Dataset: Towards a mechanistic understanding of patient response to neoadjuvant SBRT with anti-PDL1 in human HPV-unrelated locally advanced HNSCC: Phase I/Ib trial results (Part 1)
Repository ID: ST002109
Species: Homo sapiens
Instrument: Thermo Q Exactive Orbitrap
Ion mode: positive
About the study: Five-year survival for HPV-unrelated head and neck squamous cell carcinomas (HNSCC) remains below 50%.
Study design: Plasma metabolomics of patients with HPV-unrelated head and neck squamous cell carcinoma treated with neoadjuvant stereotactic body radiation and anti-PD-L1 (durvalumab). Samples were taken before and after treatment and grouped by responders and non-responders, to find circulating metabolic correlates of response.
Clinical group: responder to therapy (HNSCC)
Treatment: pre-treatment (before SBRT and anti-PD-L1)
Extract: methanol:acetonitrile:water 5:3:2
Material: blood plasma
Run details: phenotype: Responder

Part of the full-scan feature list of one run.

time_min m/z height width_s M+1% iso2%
1.89 519.138 7.7e4 9 - -
1.89 130.159 7.5e4 10 - -
1.89 610.183 6.9e4 6 - -
1.89 269.211 6.9e4 6 - -
1.89 195.138 6.6e4 7 - -
1.89 380.256 6.3e4 8 - -
1.89 111.092 6.3e4 5 - -
1.89 183.102 6.1e4 7 - -
1.89 464.313 5.7e4 4 - -
1.89 115.074 5.6e4 6 - -
1.89 322.077 5.4e4 4 - -
1.89 658.224 5.4e4 2 - -
1.89 133.086 5.3e4 5 - -
1.89 194.118 5.3e4 3 - -
1.89 115.076 5.3e4 2 - -
1.89 167.056 4.7e4 4 - -
1.89 180.102 4.4e4 4 - -
1.89 83.045 3.4e4 4 - -
1.89 582.207 2.0e5 6 50 34
1.89 107.071 1.3e5 4 - -
1.89 332.206 1.2e5 6 - -
1.89 480.157 1.2e5 7 47 -
1.89 283.263 1.2e5 6 - -
1.89 199.169 1.1e5 4 - -
1.89 195.088 9.8e4 10 - -
1.89 309.227 9.8e4 2 - -
1.89 215.128 9.6e4 4 - -
1.89 337.014 9.3e4 7 - -
1.89 690.562 9.0e4 8 - -
1.89 338.232 7.8e4 2 - -
1.89 230.175 7.7e4 2 - -
1.89 130.522 6.7e4 3 - -
1.89 125.096 6.7e4 9 - -
1.89 223.169 6.4e4 4 - -
1.89 214.123 5.9e4 4 - -
1.89 100.051 5.6e4 9 - -
1.89 227.128 5.2e4 3 - -
1.89 171.101 5.1e4 5 - -
1.89 173.078 5.1e4 5 - -
1.89 159.084 5.0e4 8 - -
1.89 188.128 4.5e4 7 - -
1.89 382.271 4.0e4 6 - -
1.90 585.270 1.1e5 3 - -
1.90 89.060 9.3e4 7 - -
1.90 342.278 7.9e4 3 - -
1.90 299.258 4.7e4 7 - -
1.90 139.050 6.7e4 9 - -
1.91 102.067 3.0e5 11 - -
1.91 75.056 1.3e5 10 - -
1.91 85.068 1.2e5 2 - -
1.91 373.097 1.2e5 9 - -
1.91 473.173 1.1e5 7 - -
1.91 212.164 9.1e4 3 - -
1.91 116.053 8.4e4 5 - -
1.91 287.149 7.5e4 7 - -
1.91 264.090 7.4e4 9 - -
1.91 150.128 7.2e4 6 - -
1.91 178.086 6.9e4 2 - -
1.91 111.081 6.4e4 7 - -
1.91 147.056 6.4e4 6 - -
1.91 504.308 6.0e4 3 - -
1.91 219.174 5.8e4 3 - -
1.91 124.051 5.4e4 8 - -
1.91 185.115 5.2e4 3 - -
1.91 204.087 4.9e4 9 - -
1.91 391.284 4.6e4 4 - -
1.91 673.527 4.2e4 8 - -
1.91 281.138 3.2e4 2 - -
1.92 480.345 2.1e5 7 23 -
1.92 223.988 2.0e5 9 - -
1.92 82.639 1.8e5 2 - -
1.92 142.123 1.8e5 4 - -
1.92 81.046 1.7e5 13 - -
1.92 83.486 1.7e5 2 - -
1.92 363.216 1.6e5 3 - -
1.92 482.324 1.3e5 5 - -
1.92 171.076 1.1e5 11 - -
1.92 732.553 1.1e5 11 48 -
1.92 508.376 1.0e5 5 - -
1.92 730.537 9.6e4 11 - -
1.92 788.429 9.6e4 5 - -
1.92 264.180 9.3e4 6 - -
1.92 814.687 9.1e4 9 - -
1.92 110.020 8.8e4 8 - -
1.92 82.066 7.6e4 9 - -
1.92 117.066 7.6e4 9 - -
1.92 211.169 7.3e4 5 - -
1.92 146.118 7.1e4 7 - -
1.92 731.604 7.1e4 6 - -
1.92 547.355 7.0e4 5 - -
1.92 174.012 7.0e4 5 - -
1.92 706.585 6.9e4 7 - -
1.92 127.016 6.9e4 3 - -
1.92 168.065 6.3e4 7 - -
1.92 212.201 6.1e4 5 - -
1.92 70.066 6.1e4 6 - -
1.92 137.065 5.9e4 6 - -
1.92 500.277 5.7e4 2 - -
1.92 810.410 5.7e4 8 - -
1.92 725.555 5.6e4 7 - -
1.92 118.032 5.4e4 6 - -
1.92 170.081 5.4e4 7 - -
1.92 478.332 5.2e4 5 - -
1.92 281.247 5.2e4 10 - -
1.92 181.072 4.7e4 8 - -
1.92 199.133 4.7e4 3 - -
1.92 139.988 4.4e4 6 - -
1.92 155.047 2.0e5 2 - -
1.92 103.051 1.0e5 9 - -
1.92 95.061 9.1e4 11 - -
1.92 156.991 7.6e4 8 - -
1.92 132.531 4.7e4 4 - -
1.92 89.069 4.4e4 7 - -
1.93 98.985 1.8e5 5 - -
1.93 140.011 1.7e5 5 - -
1.93 785.650 1.6e5 8 - -
1.93 226.216 1.2e5 4 - -
1.93 131.534 1.2e5 4 - -
1.93 122.097 9.6e4 4 - -
1.93 171.138 7.8e4 8 - -
1.93 149.060 7.3e4 3 - -
1.93 88.113 6.4e4 8 - -
1.93 129.127 6.3e4 2 - -
1.93 194.525 5.8e4 2 - -
1.93 729.588 5.7e4 7 - -
1.93 768.552 5.7e4 12 - -
1.93 300.199 5.3e4 2 - -
1.93 144.138 5.2e4 10 - -
1.93 143.107 4.7e4 6 - -
1.93 184.986 4.5e4 3 - -
1.93 267.185 4.2e4 2 - -
1.93 269.201 4.1e4 3 - -
1.93 157.122 3.7e4 4 - -
1.93 190.086 6.4e4 2 - -
1.93 527.379 5.9e4 8 - -
1.93 593.157 4.7e4 9 - -
1.93 167.070 3.8e4 3 - -
1.95 510.355 2.3e5 9 - -
1.95 689.558 2.1e5 8 - -
1.95 482.360 2.1e5 7 30 -
1.95 466.316 2.0e5 4 44 44
1.95 813.683 1.7e5 8 - -
1.95 811.667 1.7e5 8 62 -
1.95 789.615 1.6e5 10 19 -
1.95 499.348 1.6e5 6 - -
1.95 340.248 1.5e5 3 - -
1.95 330.264 1.5e5 3 - -
1.95 757.557 1.4e5 11 - -
1.95 790.558 1.4e5 9 48 -
1.95 255.206 1.4e5 3 - -
1.95 125.000 1.4e5 8 - -
1.95 757.621 8.6e4 8 - -
1.95 746.603 7.3e4 9 - -
1.95 366.264 7.2e4 3 - -
1.95 197.153 6.9e4 9 - -
1.95 200.164 6.8e4 4 - -
1.95 570.355 6.6e4 5 - -
1.95 480.308 6.4e4 6 - -
1.95 166.026 6.3e4 5 - -
1.95 153.127 6.1e4 8 - -
1.95 456.331 5.8e4 3 - -
1.95 216.196 5.7e4 3 - -
1.95 832.583 5.7e4 8 - -
1.95 131.082 5.4e4 4 - -
1.95 255.159 5.3e4 5 - -
1.95 187.134 5.1e4 8 - -
1.95 257.226 4.9e4 3 - -
1.95 229.143 4.8e4 3 - -
1.95 769.555 4.6e4 5 - -
1.95 315.133 4.3e4 2 - -
1.95 207.174 3.9e4 5 - -
1.95 91.055 3.8e4 2 - -
1.95 764.595 3.8e4 1 - -
1.95 225.148 3.4e4 4 - -
1.95 809.650 2.9e4 7 - -
1.95 566.321 8.3e4 4 - -
1.95 315.264 6.0e4 3 - -
1.95 297.242 5.7e4 9 - -
1.95 677.550 5.1e4 6 - -
1.95 112.040 3.7e4 4 - -
1.95 462.197 3.2e4 3 - -
1.96 781.555 1.7e5 9 - -
1.96 227.200 8.7e4 6 - -
1.96 209.117 7.9e4 6 - -
1.96 251.128 7.8e4 4 - -
1.96 329.270 5.9e4 7 - -
1.96 543.327 5.1e4 5 - -
1.96 115.076 4.9e4 4 - -
1.96 235.133 4.4e4 7 - -
1.96 269.138 4.4e4 3 - -
1.96 151.075 4.4e4 5 - -
1.96 130.123 4.0e4 3 - -
1.96 102.075 3.6e4 5 - -
1.96 800.578 3.6e4 6 - -
1.96 119.086 3.3e4 6 - -
1.96 245.211 3.2e4 4 - -
1.96 281.051 2.6e4 4 - -
1.97 83.041 1.4e5 9 - -
1.97 386.290 6.3e4 3 - -
1.97 508.340 5.8e4 6 - -
1.97 483.343 5.1e4 2 - -
1.97 572.370 4.6e4 4 - -
1.97 322.078 2.8e4 6 - -
1.97 98.061 2.7e4 4 - -
1.97 294.227 2.3e4 7 - -
1.97 269.107 2.2e4 3 - -
1.97 232.191 3.7e4 2 - -
1.97 818.589 2.7e4 4 - -
1.97 237.872 2.4e4 2 - -
1.98 542.323 1.8e5 7 - -
1.98 302.214 1.6e5 3 - -
1.98 242.230 1.5e5 4 - -
1.98 519.325 1.4e5 7 - -
1.98 812.615 7.1e4 10 - -
1.98 717.589 6.6e4 6 - -
1.98 816.574 6.2e4 8 - -
1.98 240.121 6.2e4 4 - -
1.98 804.551 5.6e4 13 - -
1.98 534.295 5.2e4 6 - -
1.98 183.149 3.8e4 2 - -
1.98 520.140 3.7e4 5 - -
1.98 215.164 3.7e4 2 - -
1.98 290.269 3.4e4 2 - -
1.98 773.651 3.3e4 3 - -
1.98 137.096 3.3e4 3 - -
1.98 151.061 3.0e4 2 - -
1.98 331.284 2.9e4 2 - -
1.98 802.592 2.8e4 5 - -
1.98 798.597 2.8e4 6 - -
1.98 777.610 2.2e4 5 - -
1.98 119.090 2.1e4 3 - -
1.98 214.180 1.8e5 3 - -
1.98 240.232 1.5e5 4 - -
1.98 83.040 1.5e5 3 - -
1.98 105.043 1.4e5 12 - -
1.98 151.112 1.0e5 5 - -
1.98 133.101 7.7e4 6 - -
1.98 352.291 6.5e4 7 - -
1.98 295.227 5.4e4 9 - -
1.98 134.060 4.9e4 6 - -
1.98 796.582 4.4e4 10 74 -
1.98 141.127 4.2e4 3 - -
1.98 94.066 4.2e4 3 - -
1.98 108.081 3.2e4 6 - -
1.98 392.279 2.7e4 3 - -
1.98 82.640 2.6e4 4 - -
1.98 83.088 2.2e4 4 - -
1.99 502.292 1.5e5 11 37 -
1.99 83.082 1.1e5 2 - -
1.99 277.128 1.1e5 2 - -
1.99 227.164 8.7e4 3 - -
1.99 511.358 8.1e4 4 - -
1.99 209.154 7.5e4 3 - -
1.99 458.347 6.8e4 2 - -
1.99 800.614 4.9e4 8 - -
1.99 99.081 4.4e4 2 - -
1.99 272.258 3.9e4 3 - -
1.99 524.249 3.4e4 3 - -
1.99 833.586 3.2e4 2 - -
1.99 772.549 3.2e4 5 - -
1.99 368.279 2.9e5 4 20 -
1.99 721.556 1.3e5 11 - -
1.99 322.186 8.6e4 4 - -
1.99 744.553 8.2e4 6 42 -
1.99 301.285 6.9e4 3 - -
1.99 203.091 6.9e4 2 - -
1.99 703.213 4.4e4 2 - -
1.99 805.554 3.9e4 7 - -
1.99 239.164 2.5e4 4 - -
1.99 726.560 2.1e4 2 - -
2.00 197.165 3.6e4 6 - -
2.00 174.012 2.6e4 2 - -
2.00 814.627 1.8e4 4 - -
2.01 155.143 3.8e4 6 - -
2.01 190.050 2.7e4 4 - -
2.01 255.251 2.2e4 5 - -
2.01 70.066 2.1e4 4 - -
2.01 100.113 1.9e4 4 - -
2.02 423.288 2.4e4 3 - -
2.02 584.205 1.9e4 3 - -
2.02 342.779 3.7e4 4 - -
2.02 136.022 2.5e4 4 - -
2.02 239.128 2.4e4 4 - -
2.02 199.180 2.4e4 3 - -
2.02 125.082 2.3e4 3 - -
2.02 181.122 1.8e4 3 - -
2.02 248.059 1.7e4 5 - -
2.03 356.279 1.8e5 4 - -
2.03 82.639 8.0e4 5 - -
2.03 83.487 7.8e4 7 - -
2.03 217.104 4.7e4 4 - -
2.03 242.284 2.2e4 2 - -
2.03 322.258 2.2e4 4 - -
2.03 830.566 1.9e4 4 - -
2.03 157.122 1.9e4 3 - -
2.03 344.279 3.0e5 4 23 -
2.03 144.982 3.0e5 14 - -
2.03 146.980 1.2e5 14 - -
2.03 85.077 1.1e5 1 - -
2.03 254.248 1.1e5 5 - -
2.03 273.253 4.8e4 3 - -
2.03 163.112 4.6e4 7 - -
2.03 747.606 2.2e4 4 - -
2.03 742.535 2.1e4 2 - -
2.03 174.128 1.6e4 4 - -
2.03 149.045 1.6e4 3 - -
2.04 212.020 1.2e5 3 - -
2.04 224.063 1.2e5 2 - -
2.04 358.295 9.4e4 2 23 -
2.04 233.111 5.3e4 3 - -
2.04 454.292 5.1e4 6 46 -
2.04 193.159 4.7e4 2 - -
2.04 211.169 4.5e4 3 - -
2.04 330.246 3.7e4 3 - -
2.04 246.152 3.3e4 3 - -
2.04 229.180 3.1e4 4 - -
2.04 105.111 2.7e4 5 - -
2.04 175.148 2.7e4 1 - -
2.04 132.531 2.6e4 4 - -
2.04 214.253 2.5e4 3 - -
2.04 137.096 2.1e4 1 - -
2.04 184.986 2.0e4 1 - -
2.04 183.138 1.9e4 3 - -
2.04 129.046 1.6e4 4 - -
2.04 753.561 1.5e4 3 - -
2.04 160.097 1.5e4 2 - -
2.04 255.159 1.4e4 2 - -
2.04 185.154 1.4e4 1 - -
2.04 370.295 2.5e5 3 24 -
2.04 526.293 1.7e5 6 29 -
2.04 230.248 1.5e5 6 16 -
2.04 269.258 1.2e5 3 17 -
2.04 264.090 8.9e4 2 - -
2.04 478.292 7.2e4 3 21 -
2.04 83.082 7.1e4 2 - -
2.04 268.263 6.2e4 3 - -
2.04 163.075 5.0e4 3 - -
2.04 191.164 4.9e4 3 - -
2.04 432.310 4.7e4 3 - -
2.04 394.295 4.1e4 2 - -
2.04 283.238 3.7e4 2 - -
2.04 281.165 2.8e4 3 - -
2.04 207.033 2.7e4 3 - -
2.04 833.586 2.2e4 3 - -
2.04 87.045 2.0e4 3 - -
2.04 467.348 2.0e4 2 - -
2.04 153.139 1.9e4 2 - -
2.04 380.256 1.9e4 3 - -
2.04 221.154 1.3e4 2 - -
2.05 595.349 2.1e5 3 32 -
2.05 279.093 1.7e5 3 32 -
2.05 463.232 1.4e5 3 32 -
2.05 526.264 1.2e5 4 35 -
2.05 450.321 8.0e4 3 36 -
2.05 180.102 5.3e4 3 - -
2.05 109.065 5.0e4 3 - -
2.05 177.164 4.9e4 1 - -
2.05 209.117 3.0e4 4 - -
2.05 195.174 2.4e4 2 - -
2.05 817.577 2.2e4 3 - -
2.06 251.128 1.1e5 2 15 -
2.06 83.041 4.9e4 1 - -
2.06 192.138 3.4e4 4 - -
2.06 302.305 3.0e4 2 - -
2.06 269.138 1.7e4 2 - -
2.06 87.056 1.5e4 2 - -
2.06 792.553 6.7e3 2 - -
2.07 593.333 1.0e5 3 32 -
2.07 772.619 9.1e3 2 - -
2.07 838.631 7.4e3 3 - -
2.08 396.311 1.6e4 3 - -
2.08 311.185 1.3e4 3 - -
2.08 270.315 9.0e3 3 - -
2.08 329.005 2.2e4 4 - -
2.08 327.008 2.2e4 4 - -
2.08 364.357 7.6e3 4 - -
2.08 329.316 7.0e3 3 - -
2.08 331.002 5.3e3 2 - -
2.10 158.154 2.2e5 3 11 -
2.10 226.180 5.0e3 4 - -
2.11 71.061 1.1e5 2 - -
2.11 461.272 3.0e4 2 - -
2.11 387.193 2.3e4 3 - -
2.11 433.241 2.2e4 4 - -
2.11 177.055 1.7e4 2 - -
2.11 300.289 1.4e4 4 - -
2.11 305.222 1.4e4 4 - -
2.14 460.269 1.1e5 4 - -
2.14 432.238 8.5e4 4 - -
2.14 304.300 7.8e4 3 23 -
2.14 225.196 4.4e4 6 18 -
2.14 372.311 4.0e4 3 27 -
2.14 146.117 4.0e4 2 - -
2.14 119.086 3.8e4 4 - -
2.14 453.167 2.8e4 2 - -
2.14 108.081 2.8e4 2 - -
2.14 286.143 2.6e4 3 - -
2.14 172.169 2.6e4 3 - -
2.14 295.190 2.5e4 3 - -
2.14 135.081 1.6e4 3 - -
